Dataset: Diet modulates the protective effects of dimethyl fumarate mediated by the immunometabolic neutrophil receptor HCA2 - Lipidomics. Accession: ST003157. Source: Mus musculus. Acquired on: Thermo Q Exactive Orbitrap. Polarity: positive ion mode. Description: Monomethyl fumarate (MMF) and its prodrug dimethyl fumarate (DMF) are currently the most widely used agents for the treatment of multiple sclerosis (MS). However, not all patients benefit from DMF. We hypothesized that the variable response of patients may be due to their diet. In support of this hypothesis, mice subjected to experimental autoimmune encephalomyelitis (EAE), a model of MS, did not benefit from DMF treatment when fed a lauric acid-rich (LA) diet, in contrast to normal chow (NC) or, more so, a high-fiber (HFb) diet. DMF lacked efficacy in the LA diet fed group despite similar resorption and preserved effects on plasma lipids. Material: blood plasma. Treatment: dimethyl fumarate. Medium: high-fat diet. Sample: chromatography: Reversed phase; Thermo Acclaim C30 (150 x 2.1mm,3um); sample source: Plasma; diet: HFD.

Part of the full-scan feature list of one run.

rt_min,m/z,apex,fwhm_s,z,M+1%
17.75,698.644,1.7e5,9,1,54
17.77,631.564,2.4e6,10,1,45
17.77,660.627,5.3e5,10,1,39
17.77,788.654,3.6e5,15,1,54
17.77,638.645,3.4e5,10,1,42
17.77,681.580,3.3e5,12,1,45
17.77,591.572,2.9e5,10,1,48
17.77,626.609,2.5e5,10,1,50
17.77,1028.807,1.5e5,11,1,74
17.81,804.684,3.2e5,23,1,54
17.81,965.725,2.1e5,15,1,69
17.84,852.681,2.1e5,27,-,-
17.86,922.723,2.3e5,15,1,60
17.86,701.548,1.7e5,10,1,55
17.89,704.653,1.9e5,16,1,41
17.91,683.594,2.2e6,10,1,45
17.91,830.699,1.5e6,26,1,57
17.91,678.639,4.8e5,10,1,50
17.91,643.602,3.9e5,8,1,44
17.91,838.668,2.7e5,6,1,62
17.91,884.708,2.1e5,15,1,58
17.91,661.610,1.6e5,10,1,54
17.94,1322.263,5.7e6,8,1,91
17.94,614.623,2.0e6,9,1,49
17.94,688.599,1.0e6,11,1,45
17.94,1333.231,7.0e5,6,1,86
17.94,888.708,3.5e5,11,1,63
17.94,740.613,3.4e5,9,1,39
17.94,672.686,2.4e5,9,-,-
17.94,894.660,1.8e5,11,1,35
17.94,876.590,1.7e5,8,1,40
17.98,650.644,8.8e6,9,1,48
17.98,880.715,1.5e6,17,1,55
17.98,709.693,3.3e5,9,1,49
17.98,708.697,2.6e5,9,-,-
17.98,602.622,2.5e5,9,1,49
17.98,264.268,2.1e5,9,-,-
17.98,944.577,2.0e5,9,1,50
17.98,739.620,1.6e5,11,-,-
18.00,735.568,3.6e5,11,1,59
18.00,895.735,2.3e5,17,1,69
18.00,921.751,2.3e5,12,1,42
18.00,902.697,1.8e5,18,1,51
18.00,1006.781,1.6e5,9,1,63
18.00,958.749,1.5e5,12,1,70
18.03,838.693,7.4e5,14,1,57
18.03,887.673,1.6e5,24,-,-
18.05,843.647,6.9e5,15,1,61
18.05,1307.215,4.4e5,7,1,84
18.05,817.607,3.8e5,9,1,59
18.05,733.609,3.3e5,11,1,57
18.05,812.654,2.3e5,11,1,48
18.05,1361.205,2.0e5,11,1,123
18.07,657.579,2.9e6,9,1,43
18.07,699.596,6.3e5,10,1,50
18.07,652.624,5.2e5,9,1,44
18.07,843.732,4.6e5,17,1,53
18.07,617.587,3.9e5,9,1,49
18.07,978.790,1.9e5,9,1,45
18.07,635.597,1.6e5,9,1,46
18.07,673.554,1.5e5,10,-,-
18.10,846.695,1.3e6,18,1,54
18.10,721.577,6.8e5,10,1,44
18.10,1128.857,2.9e5,16,1,71
18.10,913.688,2.3e5,19,1,55
18.10,814.669,1.9e5,9,-,-
18.10,671.576,1.8e5,17,-,-
18.12,711.569,2.3e6,17,1,50
18.12,793.632,2.6e5,14,1,57
18.12,788.676,2.3e5,19,1,58
18.12,867.648,1.7e5,12,-,-
18.14,707.595,5.0e5,10,1,48
18.14,894.696,1.9e5,17,1,65
18.17,872.710,1.8e6,20,1,54
18.20,1069.351,7.6e5,10,1,91
18.20,1068.350,7.0e5,10,-,-
18.23,1014.787,3.3e5,17,1,69
18.23,1036.769,2.1e5,12,1,65
18.26,869.662,3.2e6,12,1,60
18.26,864.707,3.1e6,15,1,65
18.26,885.637,5.6e5,10,1,59
18.26,1202.335,5.2e5,10,1,108
18.28,919.678,1.2e6,10,1,63
18.28,955.679,3.1e5,12,1,68
18.28,922.724,2.7e5,18,1,62
18.28,935.653,2.4e5,12,1,79
18.32,939.704,2.5e6,12,1,61
18.32,934.749,2.3e6,12,1,64
18.32,674.641,1.3e6,10,1,39
18.32,914.723,1.2e6,10,1,69
18.32,623.503,3.4e5,13,1,45
18.32,917.720,2.8e5,19,1,53
18.32,644.631,1.6e5,9,-,-
18.34,652.659,9.4e5,10,1,47
18.34,846.730,8.8e5,10,1,73
18.34,806.737,4.0e5,9,1,55
18.34,622.648,3.2e5,10,1,46
18.34,1104.857,3.0e5,15,1,87
18.34,634.648,2.0e5,10,1,42
18.34,824.747,1.9e5,9,1,55
18.34,1040.801,1.8e5,17,1,59
18.36,833.582,4.4e6,9,1,61
18.36,1612.230,2.9e6,8,1,118
18.36,854.675,1.9e6,11,1,68
18.36,840.682,1.2e6,8,1,60
18.36,713.549,8.8e5,9,1,56
18.36,603.440,4.3e5,9,1,48
18.36,817.690,4.3e5,9,1,62
18.36,1607.271,3.2e5,7,1,121
18.36,718.667,2.8e5,11,1,43
18.36,599.554,2.5e5,9,1,53
18.36,580.903,2.4e5,89,-,-
18.36,817.673,2.2e5,9,-,-
18.36,545.507,2.1e5,8,-,-
18.36,509.361,2.1e5,9,-,-
18.36,906.729,1.9e5,20,1,58
18.36,796.708,1.8e5,9,-,-
18.36,648.891,1.7e5,98,-,-
18.36,826.668,1.7e5,8,1,39
18.36,634.876,1.7e5,133,-,-
18.36,1024.900,1.6e5,10,1,62
18.36,1469.262,1.6e5,8,1,138
18.40,853.680,9.5e5,9,-,-
18.40,777.617,6.9e5,9,1,73
18.40,645.486,5.3e5,9,1,42
18.40,671.502,5.3e5,8,1,35
18.40,763.602,4.1e5,8,1,58
18.40,535.377,3.8e5,8,1,32
18.40,659.502,3.3e5,9,1,54
18.40,739.565,3.0e5,9,1,51
18.40,699.534,2.9e5,9,1,68
18.40,577.424,2.8e5,9,-,-
18.40,696.686,2.6e5,11,1,35
18.40,591.440,2.6e5,9,-,-
18.40,727.565,2.4e5,9,1,63
18.40,467.315,2.2e5,8,-,-
18.40,812.575,2.1e5,8,-,-
18.40,685.518,1.9e5,8,1,39
18.40,566.888,1.8e5,139,-,-
18.40,441.298,1.5e5,8,-,-
18.42,888.707,6.0e5,14,1,34
18.42,986.780,5.2e5,16,1,69
18.42,893.662,4.8e5,15,1,66
18.42,941.803,4.6e5,13,1,59
18.45,967.820,1.1e6,16,1,66
18.45,991.736,3.1e5,16,1,81
18.45,1016.804,2.9e5,26,1,58
18.45,989.802,1.7e5,13,-,-
18.47,686.642,1.2e6,10,1,48
18.47,990.789,8.0e5,11,1,70
18.47,646.649,5.5e5,10,1,55
18.47,1012.769,4.7e5,11,1,64
18.47,1034.753,3.6e5,11,1,74
18.47,664.660,2.2e5,10,1,58
18.47,898.725,2.1e5,18,1,66
18.47,1007.817,1.8e5,11,1,66
18.47,282.279,1.5e5,21,-,-
18.51,908.734,3.7e5,11,1,63
18.51,913.691,3.0e5,8,1,50
18.51,943.737,2.0e5,15,1,68
18.53,687.568,7.5e5,18,1,48
18.53,709.553,3.1e5,12,1,55
18.53,1038.784,1.5e5,45,-,-
18.55,822.731,3.2e5,10,1,51
18.58,911.653,2.1e6,10,1,61
18.58,910.749,7.7e5,26,1,63
18.58,915.703,7.6e5,21,-,-
18.61,966.757,1.6e6,12,1,67
18.61,971.710,1.4e6,12,1,77
18.61,960.765,4.1e5,13,1,62
18.61,940.741,3.9e5,12,1,54
18.61,1021.726,3.1e5,10,1,76
18.61,988.819,3.1e5,8,1,60
18.61,987.684,2.9e5,12,1,63
18.61,1016.764,2.9e5,10,1,75
18.61,932.746,2.5e5,11,1,66
18.64,965.721,3.9e5,13,-,-
18.64,945.694,3.5e5,27,1,71
18.64,888.767,2.3e5,15,1,47
18.64,993.841,2.0e5,15,1,71
18.67,814.692,8.1e5,12,-,-
18.67,819.648,6.9e5,12,1,56
18.67,1142.368,5.7e5,11,1,103
18.67,919.679,3.6e5,14,1,57
18.67,914.724,3.3e5,14,-,-
18.67,914.781,2.1e5,15,-,-
18.67,920.740,1.9e5,17,-,-
18.67,712.645,1.5e5,9,1,66
18.69,840.708,5.0e6,14,1,60
18.69,845.663,4.8e6,14,1,54
18.69,685.553,8.8e5,11,1,50
18.69,1277.354,7.6e5,9,1,108
18.69,861.637,7.0e5,12,1,64
18.69,1276.354,6.0e5,9,-,-
18.69,737.584,3.1e5,12,1,50
18.69,717.600,2.2e5,12,1,49
18.73,685.610,1.6e6,10,1,48
18.73,680.655,2.9e5,12,1,48
18.73,637.612,1.5e5,20,1,50
18.76,659.594,2.2e6,18,1,47
